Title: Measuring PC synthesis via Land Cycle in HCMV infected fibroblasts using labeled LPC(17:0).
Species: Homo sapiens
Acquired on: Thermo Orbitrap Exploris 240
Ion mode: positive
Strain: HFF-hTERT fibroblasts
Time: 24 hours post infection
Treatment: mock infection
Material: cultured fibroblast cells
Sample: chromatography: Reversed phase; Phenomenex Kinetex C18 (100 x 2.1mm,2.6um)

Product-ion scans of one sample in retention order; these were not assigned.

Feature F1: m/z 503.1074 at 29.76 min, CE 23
138.880 : 12 / 142.126 : 13 / 166.170 : 12 / 185.801 : 14 / 189.091 : 12 / 203.085 : 100 / 226.955 : 13 / 281.051 : 19 / 299.062 : 52 / 343.804 : 12 / 415.037 : 48 / 488.293 : 12

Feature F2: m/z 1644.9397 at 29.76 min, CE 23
150.761 : 43 / 202.066 : 100 / 215.885 : 43 / 629.896 : 59 / 635.317 : 56 / 766.657 : 53 / 1276.372 : 51 / 1283.787 : 52

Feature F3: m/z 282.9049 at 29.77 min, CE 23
56.285 : 80 / 66.331 : 72 / 69.246 : 74 / 71.678 : 85 / 74.498 : 89 / 78.772 : 73 / 145.892 : 85 / 229.245 : 100 / 249.893 : 75

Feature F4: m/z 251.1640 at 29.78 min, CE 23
55.936 : 24 / 135.081 : 70 / 146.049 : 20 / 233.779 : 26 / 243.798 : 21 / 251.164 : 100

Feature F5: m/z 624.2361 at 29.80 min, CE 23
128.103 : 84 / 228.960 : 100 / 254.888 : 92 / 258.195 : 85 / 302.717 : 88

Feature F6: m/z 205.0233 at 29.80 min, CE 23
53.989 : 8 / 88.978 : 22 / 98.867 : 8 / 144.163 : 9 / 202.066 : 18 / 205.023 : 100

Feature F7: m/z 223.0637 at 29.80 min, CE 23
99.960 : 14 / 183.915 : 13 / 223.063 : 100

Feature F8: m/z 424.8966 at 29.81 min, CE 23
57.066 : 17 / 113.020 : 15 / 139.819 : 17 / 202.089 : 31 / 228.955 : 25 / 228.971 : 100

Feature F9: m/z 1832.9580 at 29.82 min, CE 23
183.327 : 23 / 202.066 : 47 / 228.959 : 100 / 228.975 : 42 / 313.867 : 21 / 515.111 : 23 / 521.551 : 21 / 608.777 : 23 / 988.117 : 24 / 1091.288 : 24 / 1173.751 : 25 / 1299.395 : 24

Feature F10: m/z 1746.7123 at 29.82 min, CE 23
193.331 : 54 / 202.089 : 100 / 403.553 : 60 / 422.515 : 58 / 492.575 : 60 / 630.123 : 56 / 744.964 : 52 / 1588.886 : 57 / 1688.965 : 52

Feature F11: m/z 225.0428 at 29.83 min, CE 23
98.039 : 22 / 103.110 : 21 / 117.139 : 26 / 120.862 : 25 / 167.924 : 25 / 225.043 : 100

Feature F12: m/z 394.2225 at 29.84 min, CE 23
82.073 : 49 / 88.978 : 80 / 202.089 : 100 / 218.830 : 47 / 268.750 : 54

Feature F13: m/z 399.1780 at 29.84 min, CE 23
67.911 : 2 / 68.066 : 2 / 196.214 : 2 / 266.165 : 2 / 399.178 : 100

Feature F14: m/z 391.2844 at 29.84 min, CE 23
97.124 : 47 / 228.968 : 100 / 233.094 : 53 / 335.253 : 54

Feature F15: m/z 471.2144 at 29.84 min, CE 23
58.969 : 11 / 72.960 : 14 / 101.952 : 12 / 115.873 : 12 / 180.051 : 13 / 228.958 : 46 / 228.975 : 47 / 330.774 : 13 / 378.084 : 15 / 419.459 : 12 / 471.213 : 100

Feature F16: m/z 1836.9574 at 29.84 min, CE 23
185.472 : 92 / 253.765 : 74 / 289.443 : 87 / 385.498 : 100 / 458.734 : 90 / 531.118 : 99 / 937.245 : 78 / 1140.197 : 86 / 1685.681 : 87

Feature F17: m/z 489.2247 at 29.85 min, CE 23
75.931 : 5 / 109.091 : 6 / 117.099 : 4 / 183.174 : 5 / 222.874 : 5 / 228.965 : 8 / 268.143 : 6 / 329.143 : 5 / 489.225 : 100

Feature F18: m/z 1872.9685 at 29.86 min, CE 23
155.046 : 71 / 181.277 : 75 / 359.401 : 85 / 359.874 : 90 / 748.552 : 90 / 1235.205 : 93 / 1810.604 : 88 / 1827.919 : 100

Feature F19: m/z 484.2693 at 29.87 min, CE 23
56.470 : 22 / 103.069 : 22 / 103.665 : 26 / 219.450 : 32 / 228.969 : 90 / 270.613 : 30 / 302.652 : 33 / 310.646 : 26 / 484.276 : 100

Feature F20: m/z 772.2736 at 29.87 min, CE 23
80.948 : 77 / 96.033 : 63 / 99.995 : 59 / 189.047 : 62 / 202.089 : 100 / 221.084 : 69 / 228.968 : 75 / 260.252 : 60 / 751.093 : 60

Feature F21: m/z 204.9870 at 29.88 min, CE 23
56.032 : 7 / 88.978 : 21 / 115.998 : 8 / 139.116 : 8 / 159.917 : 9 / 192.929 : 8 / 202.089 : 18 / 204.987 : 100

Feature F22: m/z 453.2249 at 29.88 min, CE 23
88.888 : 26 / 112.889 : 22 / 119.097 : 22 / 197.815 : 23 / 228.962 : 26 / 453.225 : 100

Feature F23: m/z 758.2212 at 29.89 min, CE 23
80.948 : 6 / 103.095 : 4 / 149.045 : 13 / 167.056 : 7 / 192.900 : 5 / 203.085 : 23 / 221.085 : 18 / 225.044 : 15 / 228.967 : 9 / 239.095 : 24 / 256.932 : 5 / 281.051 : 37 / 294.871 : 5 / 295.103 : 9 / 299.062 : 100 / 341.017 : 14 / 355.070 : 49 / 359.028 : 41 / 415.037 : 35 / 429.088 : 69 / 503.108 : 58 / 699.233 : 5 / 758.221 : 8

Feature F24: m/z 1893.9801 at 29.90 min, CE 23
186.722 : 63 / 210.351 : 66 / 228.963 : 100 / 416.200 : 71 / 443.529 : 76 / 479.254 : 74 / 521.822 : 73 / 617.462 : 69 / 775.894 : 94 / 837.014 : 79 / 890.954 : 72 / 929.433 : 83 / 1522.724 : 97

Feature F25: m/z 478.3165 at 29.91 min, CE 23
62.237 : 90 / 66.529 : 74 / 71.581 : 76 / 78.605 : 72 / 83.174 : 81 / 132.570 : 85 / 155.263 : 85 / 157.412 : 77 / 185.597 : 91 / 193.586 : 84 / 200.381 : 74 / 228.961 : 100

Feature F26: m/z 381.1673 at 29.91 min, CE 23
76.911 : 5 / 202.066 : 12 / 203.071 : 5 / 381.167 : 100

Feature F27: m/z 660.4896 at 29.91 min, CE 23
202.089 : 30 / 228.956 : 27 / 228.971 : 100 / 382.450 : 18 / 393.102 : 16

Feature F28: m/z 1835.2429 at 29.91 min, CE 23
156.344 : 89 / 231.461 : 93 / 234.233 : 100 / 261.459 : 97 / 267.985 : 97

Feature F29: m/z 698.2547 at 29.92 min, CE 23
157.054 : 51 / 169.861 : 44 / 202.089 : 100 / 228.959 : 53 / 295.103 : 61 / 342.876 : 49 / 369.122 : 69

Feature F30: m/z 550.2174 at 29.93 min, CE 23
228.964 : 100 / 248.124 : 90 / 302.863 : 74 / 515.459 : 92

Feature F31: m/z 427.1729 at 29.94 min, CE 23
66.969 : 19 / 76.898 : 20 / 83.869 : 19 / 99.870 : 21 / 114.929 : 20 / 135.143 : 25 / 149.815 : 21 / 165.908 : 18 / 167.149 : 18 / 186.932 : 18 / 191.824 : 18 / 202.089 : 40 / 347.861 : 19 / 427.172 : 100

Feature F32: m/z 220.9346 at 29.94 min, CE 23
57.414 : 22 / 67.417 : 20 / 70.436 : 22 / 86.548 : 20 / 90.977 : 100 / 92.665 : 20 / 180.703 : 22 / 202.089 : 43 / 211.611 : 22

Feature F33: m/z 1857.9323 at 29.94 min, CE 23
202.089 : 100 / 283.050 : 50 / 431.605 : 53 / 434.925 : 45 / 512.785 : 45 / 561.629 : 53 / 695.615 : 53 / 786.640 : 51 / 1301.226 : 57

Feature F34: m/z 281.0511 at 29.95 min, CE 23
102.028 : 76 / 109.012 : 75 / 141.132 : 78 / 281.051 : 100

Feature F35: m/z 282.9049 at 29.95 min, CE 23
97.891 : 95 / 117.071 : 100 / 175.954 : 93 / 262.003 : 93

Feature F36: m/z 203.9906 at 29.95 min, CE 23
46.014 : 12 / 203.991 : 100

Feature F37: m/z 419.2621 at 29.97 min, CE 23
121.979 : 44 / 142.974 : 34 / 183.997 : 39 / 184.121 : 30 / 202.089 : 72 / 228.967 : 100 / 240.823 : 37

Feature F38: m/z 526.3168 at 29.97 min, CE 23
57.003 : 83 / 61.008 : 79 / 98.117 : 84 / 105.946 : 93 / 228.962 : 88 / 280.308 : 100 / 325.406 : 89

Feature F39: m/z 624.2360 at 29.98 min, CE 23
70.983 : 19 / 91.121 : 20 / 115.990 : 20 / 170.807 : 20 / 202.077 : 100 / 228.962 : 30 / 231.200 : 22 / 287.202 : 19 / 309.893 : 23 / 325.716 : 22 / 428.825 : 21 / 531.868 : 24 / 613.147 : 23

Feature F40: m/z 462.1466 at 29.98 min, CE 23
110.125 : 17 / 202.078 : 100 / 228.967 : 21 / 351.378 : 17 / 360.385 : 16

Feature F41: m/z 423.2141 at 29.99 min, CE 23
61.079 : 6 / 80.016 : 6 / 98.028 : 7 / 155.878 : 6 / 201.064 : 7 / 202.077 : 34 / 222.835 : 7 / 255.926 : 6 / 262.123 : 6 / 271.754 : 7 / 284.953 : 7 / 289.947 : 7 / 423.214 : 100

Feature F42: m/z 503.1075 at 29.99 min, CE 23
85.938 : 12 / 159.818 : 13 / 202.078 : 100 / 281.051 : 14 / 299.062 : 38 / 344.978 : 17 / 373.304 : 15 / 415.037 : 49

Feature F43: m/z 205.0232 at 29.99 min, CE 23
81.037 : 8 / 88.978 : 24 / 202.078 : 63 / 203.082 : 10 / 205.023 : 100
